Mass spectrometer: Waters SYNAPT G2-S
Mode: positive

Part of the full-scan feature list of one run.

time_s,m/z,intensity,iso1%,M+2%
444,1043.434,9.6e3,-,-
444,1026.444,9.6e3,-,-
444,1058.448,9.4e3,-,-
444,439.142,9.2e3,-,-
444,448.153,9.0e3,-,-
444,434.130,8.8e3,-,-
444,711.291,8.6e3,-,-
444,426.135,8.2e3,-,-
444,536.730,7.9e3,-,-
444,437.209,7.0e3,-,-
444,413.141,6.9e3,-,-
444,1041.939,6.8e3,-,-
444,394.185,6.7e3,-,-
444,455.183,6.7e3,-,-
445,723.298,4.4e4,81,-
445,380.645,3.7e4,-,-
445,730.303,1.9e4,63,-
445,1034.439,1.6e4,72,-
445,732.302,1.5e4,80,-
445,712.794,1.3e4,65,-
445,436.212,1.2e4,-,-
445,590.215,1.2e4,74,-
445,691.295,1.2e4,-,-
445,764.301,1.1e4,-,-
445,858.873,9.2e3,101,-
445,718.798,9.2e3,132,-
445,403.156,8.7e3,-,-
445,714.301,8.7e3,-,-
445,437.123,8.3e3,-,-
445,1104.477,8.0e3,-,-
445,784.309,7.9e3,-,-
445,457.191,7.9e3,-,-
445,1035.938,7.8e3,-,-
445,782.312,7.1e3,-,-
445,407.131,6.8e3,-,-
445,258.992,5.8e3,-,-
446,461.141,2.0e4,-,-
446,1079.484,1.8e4,-,-
446,1041.435,1.7e4,-,-
446,393.653,1.7e4,-,-
446,717.303,1.6e4,-,-
446,1014.425,1.4e4,-,-
446,1076.471,1.1e4,-,-
446,792.296,1.0e4,-,-
446,1023.433,9.0e3,-,-
446,571.709,7.8e3,-,-
446,392.126,7.4e3,-,-
446,1016.489,7.1e3,-,-
446,436.618,6.6e3,-,-
446,572.710,6.3e3,-,-
447,263.997,5.1e4,-,-
447,569.701,2.2e4,64,-
447,1072.457,1.4e4,71,52
447,500.131,1.3e4,-,-
447,503.350,1.3e4,-,-
447,578.703,1.2e4,-,-
447,305.023,1.1e4,-,-
447,386.157,1.1e4,-,-
447,794.294,9.0e3,-,-
447,366.143,8.2e3,-,-
447,719.344,8.1e3,-,-
447,389.091,7.8e3,-,-
447,806.285,7.4e3,-,-
447,576.709,7.1e3,-,-
448,400.163,1.2e4,-,-
448,1068.457,9.8e3,-,-
448,1056.447,9.3e3,-,-
449,736.350,3.1e4,-,-
449,702.380,2.0e4,-,-
449,459.323,1.3e4,-,-
450,644.328,6.3e4,74,-
450,666.341,6.0e4,70,-
450,655.346,5.0e4,-,-
450,680.366,4.6e4,76,-
450,633.835,4.2e4,-,-
450,688.355,4.2e4,70,-
450,633.863,3.4e4,-,-
450,778.397,3.2e4,89,-
450,655.876,3.1e4,-,-
450,764.375,2.7e4,-,-
451,1177.614,7.7e4,70,-
451,589.837,5.6e4,75,-
451,567.824,5.4e4,73,-
451,1112.659,5.2e4,62,-
451,734.371,5.0e4,76,-
451,611.850,4.8e4,-,-
451,756.382,4.5e4,80,-
451,991.571,3.4e4,-,-
451,1013.553,3.4e4,-,-
451,1057.579,2.6e4,-,-
451,586.276,2.3e4,-,-
451,635.375,2.0e4,-,-
451,133.085,2.0e4,-,-
451,591.350,1.8e4,-,-
451,177.110,1.6e4,-,-
451,613.333,1.4e4,-,-
451,147.079,1.3e4,-,-
452,925.502,7.6e4,52,-
452,903.520,7.4e4,52,-
452,1007.582,7.4e4,73,-
